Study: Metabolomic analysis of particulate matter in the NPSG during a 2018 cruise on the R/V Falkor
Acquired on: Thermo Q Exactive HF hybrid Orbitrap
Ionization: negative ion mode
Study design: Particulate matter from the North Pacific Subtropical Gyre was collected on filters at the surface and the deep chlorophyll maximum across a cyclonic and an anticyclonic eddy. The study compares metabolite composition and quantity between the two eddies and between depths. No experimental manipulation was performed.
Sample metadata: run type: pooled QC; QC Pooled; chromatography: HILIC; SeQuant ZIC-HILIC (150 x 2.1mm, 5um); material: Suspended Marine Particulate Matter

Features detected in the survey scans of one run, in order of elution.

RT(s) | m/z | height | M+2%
717 | 61.004 | 1.9e5 | -
717 | 155.071 | 1.3e5 | -
717 | 189.040 | 1.0e5 | -
718 | 125.035 | 1.1e5 | -
718 | 152.046 | 1.0e5 | -
718 | 173.977 | 8.9e4 | -
719 | 90.009 | 1.9e5 | -
719 | 172.062 | 1.4e5 | -
719 | 273.135 | 1.3e5 | -
719 | 141.965 | 1.1e5 | -
720 | 257.940 | 2.1e5 | -
721 | 121.051 | 3.7e5 | -
721 | 157.051 | 3.6e5 | -
721 | 118.040 | 3.4e5 | -
721 | 159.066 | 3.4e5 | -
721 | 171.067 | 2.7e5 | -
721 | 186.078 | 2.6e5 | -
721 | 162.067 | 2.2e5 | -
721 | 227.452 | 1.9e5 | -
721 | 146.035 | 1.6e5 | -
721 | 97.040 | 1.4e5 | -
721 | 198.078 | 1.4e5 | -
721 | 144.056 | 1.4e5 | -
721 | 113.060 | 1.3e5 | -
721 | 111.019 | 1.3e5 | -
721 | 202.073 | 1.1e5 | -
721 | 160.979 | 9.9e4 | -
721 | 163.062 | 3.1e5 | -
721 | 107.024 | 2.8e5 | -
721 | 108.019 | 2.3e5 | -
721 | 114.019 | 1.5e5 | -
721 | 137.035 | 1.3e5 | -
722 | 115.039 | 3.0e5 | -
722 | 61.027 | 2.6e5 | -
722 | 101.035 | 1.7e5 | -
722 | 152.970 | 1.0e5 | -
723 | 84.008 | 1.7e5 | -
723 | 83.049 | 1.5e5 | -
724 | 173.009 | 2.2e5 | -
725 | 69.008 | 1.1e5 | -
725 | 61.009 | 1.1e5 | -
726 | 165.019 | 4.0e5 | -
726 | 134.071 | 9.1e4 | -
727 | 60.967 | 1.6e5 | -
727 | 214.934 | 1.1e5 | -
728 | 337.907 | 6.2e5 | -
729 | 81.045 | 3.3e5 | -
729 | 75.008 | 2.6e5 | -
729 | 61.009 | 1.6e5 | -
729 | 160.051 | 1.2e5 | -
729 | 117.055 | 1.1e5 | -
730 | 105.045 | 3.6e5 | -
730 | 150.959 | 2.0e5 | -
730 | 147.067 | 1.9e5 | -
730 | 99.019 | 1.5e5 | -
731 | 243.124 | 1.3e5 | -
732 | 227.449 | 1.7e5 | -
732 | 136.076 | 1.2e5 | -
733 | 206.952 | 3.1e5 | -
737 | 123.901 | 5.5e5 | -
737 | 61.009 | 1.8e5 | -
737 | 115.003 | 1.3e5 | -
738 | 133.013 | 3.5e5 | -
738 | 245.103 | 1.3e5 | -
738 | 237.124 | 9.2e4 | -
739 | 190.918 | 1.0e5 | -
740 | 60.967 | 5.5e5 | -
740 | 61.017 | 5.7e5 | -
740 | 227.452 | 1.9e5 | -
740 | 171.102 | 1.5e5 | -
741 | 147.029 | 4.9e5 | -
741 | 149.046 | 1.4e5 | -
742 | 145.051 | 7.0e5 | -
742 | 65.013 | 4.7e5 | -
742 | 92.024 | 4.6e5 | -
742 | 82.029 | 4.5e5 | -
742 | 68.013 | 4.2e5 | -
742 | 66.009 | 3.9e5 | -
742 | 136.051 | 3.9e5 | -
742 | 110.035 | 2.6e5 | -
742 | 123.055 | 2.5e5 | -
742 | 138.066 | 1.8e5 | -
742 | 60.974 | 1.7e5 | -
742 | 111.055 | 1.7e5 | -
742 | 111.019 | 1.2e5 | -
742 | 96.056 | 1.1e5 | -
742 | 117.003 | 1.0e5 | -
743 | 172.062 | 1.3e5 | -
745 | 107.043 | 2.8e5 | -
745 | 141.966 | 1.0e5 | -
746 | 61.115 | 6.4e5 | -
746 | 90.009 | 2.8e5 | -
746 | 137.035 | 1.7e5 | -
746 | 112.998 | 1.0e5 | -
746 | 177.040 | 1.0e5 | -
747 | 61.002 | 4.2e5 | -
747 | 284.268 | 1.5e5 | -
749 | 132.867 | 9.4e4 | -
750 | 160.979 | 1.2e5 | -
750 | 142.962 | 1.1e5 | -
750 | 189.078 | 2.6e5 | -
750 | 121.040 | 1.7e5 | -
750 | 146.072 | 1.5e5 | -
751 | 339.905 | 3.1e5 | -
751 | 208.950 | 1.2e5 | -
751 | 83.993 | 1.2e5 | -
753 | 122.035 | 4.7e5 | -
753 | 157.051 | 3.9e5 | -
753 | 65.997 | 3.2e5 | -
753 | 95.024 | 2.7e5 | -
753 | 108.019 | 2.2e5 | -
753 | 138.066 | 2.1e5 | -
753 | 61.009 | 2.0e5 | -
753 | 93.008 | 1.6e5 | -
753 | 96.008 | 1.6e5 | -
753 | 97.040 | 1.4e5 | -
753 | 202.073 | 1.2e5 | -
753 | 83.049 | 9.3e4 | -
755 | 273.135 | 1.3e5 | -
756 | 60.974 | 2.1e5 | -
757 | 93.960 | 1.0e5 | -
757 | 333.156 | 1.0e5 | -
758 | 135.944 | 1.8e5 | -
758 | 227.453 | 1.7e5 | -
759 | 148.051 | 4.3e5 | -
759 | 171.067 | 3.8e5 | -
759 | 186.078 | 2.2e5 | -
759 | 135.982 | 1.4e5 | -
760 | 272.925 | 8.9e4 | -
761 | 114.935 | 3.0e5 | -
762 | 111.044 | 1.0e5 | -
763 | 137.940 | 1.1e5 | -
763 | 207.953 | 1.0e5 | -
764 | 135.055 | 8.9e4 | -
765 | 80.011 | 6.9e5 | -
765 | 180.958 | 6.2e5 | -
765 | 156.942 | 5.4e5 | -
765 | 61.027 | 2.9e5 | -
765 | 93.033 | 2.8e5 | -
765 | 213.149 | 1.5e5 | -
765 | 157.086 | 1.3e5 | -
765 | 127.896 | 1.0e5 | -
765 | 273.135 | 1.0e5 | -
765 | 132.867 | 9.6e4 | -
766 | 125.899 | 2.4e5 | -
767 | 157.015 | 2.0e5 | -
767 | 94.963 | 1.5e5 | -
767 | 256.947 | 1.3e5 | -
767 | 184.007 | 9.9e4 | -
767 | 117.003 | 9.4e4 | -
768 | 61.002 | 3.4e5 | -
769 | 61.004 | 1.9e5 | -
769 | 110.035 | 1.9e5 | -
769 | 117.055 | 9.7e4 | -
770 | 158.008 | 1.3e5 | -
770 | 135.982 | 9.0e4 | -
771 | 122.035 | 3.5e5 | -
771 | 162.067 | 2.1e5 | -
771 | 133.040 | 1.1e5 | -
771 | 116.019 | 1.1e5 | -
772 | 131.035 | 5.8e5 | -
772 | 105.045 | 5.4e5 | -
772 | 120.056 | 4.8e5 | -
772 | 118.040 | 4.7e5 | -
772 | 130.040 | 4.4e5 | -
772 | 133.051 | 3.5e5 | -
772 | 93.008 | 1.9e5 | -
772 | 144.056 | 1.6e5 | -
772 | 149.962 | 1.6e5 | -
772 | 121.040 | 1.5e5 | -
772 | 160.051 | 1.3e5 | -
772 | 137.035 | 1.3e5 | -
772 | 146.072 | 1.2e5 | -
772 | 116.024 | 1.1e5 | -
773 | 102.988 | 3.0e5 | -
774 | 231.087 | 1.3e5 | -
774 | 233.103 | 9.7e4 | -
776 | 61.115 | 6.3e5 | -
776 | 60.870 | 6.0e5 | -
776 | 128.034 | 1.3e5 | -
777 | 176.932 | 4.7e5 | -
777 | 210.908 | 2.9e5 | -
778 | 136.051 | 4.8e5 | -
778 | 238.879 | 3.2e5 | -
778 | 157.051 | 3.0e5 | -
778 | 103.998 | 2.6e5 | -
779 | 336.834 | 6.3e5 | -
779 | 336.847 | 5.3e5 | -
779 | 256.877 | 4.5e5 | -
779 | 171.067 | 3.8e5 | -
780 | 164.934 | 3.8e5 | -
781 | 91.021 | 3.1e5 | -
782 | 95.983 | 5.9e5 | -
782 | 262.903 | 3.4e5 | -
783 | 61.017 | 4.9e5 | -
785 | 115.075 | 5.4e5 | -
785 | 178.912 | 3.6e5 | -
787 | 96.889 | 5.9e5 | -
787 | 526.778 | 4.5e5 | -
787 | 84.008 | 2.4e5 | -
787 | 627.791 | 5.3e5 | -
787 | 331.842 | 3.0e5 | -
787 | 759.811 | 2.8e5 | -
788 | 107.944 | 6.3e5 | -
788 | 227.449 | 6.0e5 | -
790 | 100.959 | 7.0e5 | -
790 | 60.870 | 4.3e5 | -
791 | 512.797 | 4.6e5 | -
791 | 644.818 | 4.6e5 | -
791 | 529.823 | 3.8e5 | -
791 | 752.871 | 3.7e5 | -
792 | 735.846 | 5.2e5 | -
792 | 757.815 | 4.9e5 | -
793 | 198.919 | 5.4e5 | -
793 | 96.994 | 3.9e5 | -
794 | 111.946 | 5.8e5 | -
795 | 100.954 | 4.0e5 | -
796 | 96.870 | 7.0e5 | -
796 | 97.029 | 5.7e5 | -
797 | 198.927 | 4.5e5 | -
797 | 740.789 | 3.7e5 | -
799 | 412.846 | 5.2e5 | -
799 | 96.923 | 3.3e5 | -
801 | 334.835 | 3.0e5 | -
802 | 143.107 | 2.3e5 | -
803 | 96.889 | 6.5e5 | -
803 | 254.871 | 5.0e5 | -
803 | 96.935 | 3.1e5 | -
804 | 156.903 | 5.2e5 | -
804 | 157.123 | 2.4e5 | -
804 | 434.801 | 6.2e5 | -
804 | 262.903 | 3.7e5 | -
804 | 60.947 | 2.5e5 | -
805 | 96.714 | 6.6e5 | -
808 | 436.811 | 5.4e5 | -
808 | 114.935 | 4.1e5 | -
808 | 117.018 | 3.2e5 | -
808 | 84.008 | 2.0e5 | -
809 | 96.994 | 2.0e5 | -
810 | 227.447 | 3.2e5 | -
811 | 124.051 | 2.0e5 | -
812 | 234.870 | 2.3e5 | -
813 | 60.870 | 5.6e5 | -
813 | 60.957 | 2.9e5 | -
813 | 325.850 | 1.9e5 | -
813 | 194.229 | 1.6e5 | -
813 | 234.908 | 1.5e5 | -
814 | 143.070 | 2.6e5 | -
815 | 82.040 | 4.0e5 | -
815 | 97.029 | 2.6e5 | -
816 | 101.060 | 2.9e5 | -
816 | 249.971 | 2.1e5 | -
816 | 97.047 | 1.8e5 | -
817 | 272.855 | 3.6e5 | -
817 | 339.905 | 2.5e5 | -
817 | 161.081 | 2.2e5 | -
818 | 336.834 | 5.8e5 | 49
819 | 96.942 | 7.0e5 | -
819 | 348.870 | 2.1e5 | -
820 | 336.859 | 6.8e5 | -
820 | 131.035 | 6.8e5 | -
820 | 157.051 | 5.0e5 | -
820 | 189.078 | 2.8e5 | -
821 | 96.714 | 4.7e5 | -
821 | 129.055 | 3.4e5 | -
821 | 257.878 | 1.6e5 | -
821 | 116.933 | 1.3e5 | -
822 | 258.874 | 2.2e5 | -
822 | 97.965 | 1.7e5 | -
823 | 118.040 | 5.5e5 | -
823 | 130.040 | 5.4e5 | -
823 | 110.035 | 3.5e5 | -
823 | 146.072 | 2.5e5 | -
823 | 116.024 | 1.9e5 | -
823 | 201.077 | 1.8e5 | -
824 | 256.877 | 5.8e5 | -
825 | 97.009 | 3.7e5 | -
825 | 227.447 | 2.3e5 | -
825 | 129.091 | 2.3e5 | -
825 | 147.029 | 2.2e5 | -
825 | 96.056 | 1.0e5 | -
825 | 61.017 | 4.4e5 | -
825 | 164.934 | 4.2e5 | -
825 | 78.918 | 3.4e5 | -
825 | 147.067 | 3.1e5 | -
825 | 97.010 | 2.4e5 | -
825 | 198.078 | 2.1e5 | -
825 | 172.062 | 2.1e5 | -
825 | 137.035 | 1.9e5 | -
825 | 97.040 | 1.7e5 | -
825 | 61.009 | 1.4e5 | -
825 | 89.013 | 1.3e5 | -
827 | 60.870 | 6.2e5 | -
827 | 171.067 | 4.1e5 | -
827 | 136.051 | 6.9e5 | -
827 | 122.035 | 6.8e5 | -
827 | 121.051 | 5.8e5 | -
827 | 120.056 | 5.7e5 | -
827 | 134.035 | 5.3e5 | -
827 | 105.045 | 4.7e5 | -
827 | 163.062 | 4.7e5 | -
827 | 108.019 | 4.6e5 | -
827 | 82.040 | 4.5e5 | -
827 | 124.051 | 3.5e5 | -
827 | 95.024 | 3.5e5 | -
827 | 111.055 | 2.9e5 | -
827 | 125.035 | 2.9e5 | -
827 | 149.046 | 2.8e5 | -
827 | 125.899 | 2.5e5 | -
827 | 114.019 | 2.1e5 | -
827 | 111.019 | 2.1e5 | -
827 | 134.071 | 1.9e5 | -
827 | 161.046 | 1.7e5 | -
827 | 96.888 | 1.4e5 | -
828 | 238.879 | 6.5e5 | -
828 | 82.029 | 5.3e5 | -
828 | 95.951 | 4.9e5 | -
828 | 150.067 | 4.1e5 | -
828 | 123.055 | 3.7e5 | -
828 | 61.036 | 2.7e5 | -
828 | 96.910 | 2.2e5 | -
828 | 143.071 | 2.0e5 | -
829 | 103.998 | 4.3e5 | -
829 | 289.130 | 1.3e5 | -
830 | 92.959 | 5.0e5 | -
830 | 210.908 | 3.6e5 | -
830 | 91.021 | 2.8e5 | -
830 | 274.888 | 2.4e5 | -
831 | 60.974 | 1.8e5 | -
831 | 97.065 | 1.3e5 | -
832 | 94.956 | 2.2e5 | -
832 | 254.894 | 1.9e5 | -
832 | 96.910 | 1.6e5 | -
833 | 87.044 | 3.5e5 | -
833 | 196.885 | 1.4e5 | -
833 | 103.003 | 1.2e5 | -
834 | 61.027 | 2.5e5 | -
835 | 117.018 | 2.8e5 | -
835 | 346.872 | 2.6e5 | -
836 | 175.062 | 3.7e5 | -
836 | 93.008 | 3.3e5 | -
836 | 144.056 | 2.2e5 | -
836 | 227.451 | 1.8e5 | -
836 | 191.056 | 1.2e5 | -
836 | 94.029 | 1.2e5 | -
836 | 138.019 | 1.2e5 | -
836 | 100.039 | 1.1e5 | -
837 | 60.870 | 5.2e5 | -
837 | 96.714 | 1.6e5 | -
837 | 83.993 | 1.1e5 | -
837 | 110.024 | 8.9e4 | -
838 | 90.009 | 3.1e5 | -
838 | 96.056 | 1.1e5 | -
839 | 65.013 | 6.7e5 | -
839 | 148.051 | 6.5e5 | -
839 | 131.035 | 6.5e5 | -
839 | 92.024 | 6.3e5 | -
839 | 122.035 | 6.3e5 | -
839 | 68.013 | 6.2e5 | -
839 | 136.051 | 6.0e5 | -
839 | 134.035 | 5.8e5 | -
839 | 95.951 | 5.8e5 | -
839 | 163.062 | 5.6e5 | -
839 | 82.029 | 5.3e5 | -
839 | 171.067 | 5.3e5 | -
839 | 120.937 | 5.2e5 | -
839 | 80.011 | 4.4e5 | -
839 | 159.067 | 4.2e5 | -
839 | 156.943 | 4.1e5 | -
839 | 65.997 | 4.0e5 | -
839 | 133.051 | 4.0e5 | -
839 | 95.024 | 3.4e5 | -
839 | 162.067 | 3.4e5 | -
839 | 110.035 | 3.1e5 | -
839 | 108.019 | 3.1e5 | -
839 | 192.910 | 2.9e5 | -
839 | 348.870 | 2.8e5 | -
839 | 114.019 | 2.4e5 | -
839 | 149.046 | 2.4e5 | -
839 | 205.072 | 2.3e5 | -
839 | 96.008 | 1.9e5 | -
839 | 190.073 | 1.7e5 | -
839 | 234.923 | 1.6e5 | -
839 | 133.040 | 1.3e5 | -
839 | 210.078 | 1.3e5 | -
839 | 127.050 | 1.1e5 | -
840 | 105.959 | 2.2e5 | -
840 | 243.124 | 1.3e5 | -
841 | 129.018 | 1.9e5 | -
841 | 150.950 | 1.0e5 | -
842 | 60.870 | 5.2e5 | -
842 | 189.040 | 1.0e5 | -
842 | 149.962 | 1.0e5 | -
843 | 259.119 | 1.5e5 | -
843 | 116.933 | 1.5e5 | -
843 | 173.009 | 1.2e5 | -
845 | 61.009 | 2.0e5 | -
845 | 184.007 | 1.1e5 | -
846 | 135.970 | 2.1e5 | -
846 | 227.447 | 1.4e5 | -
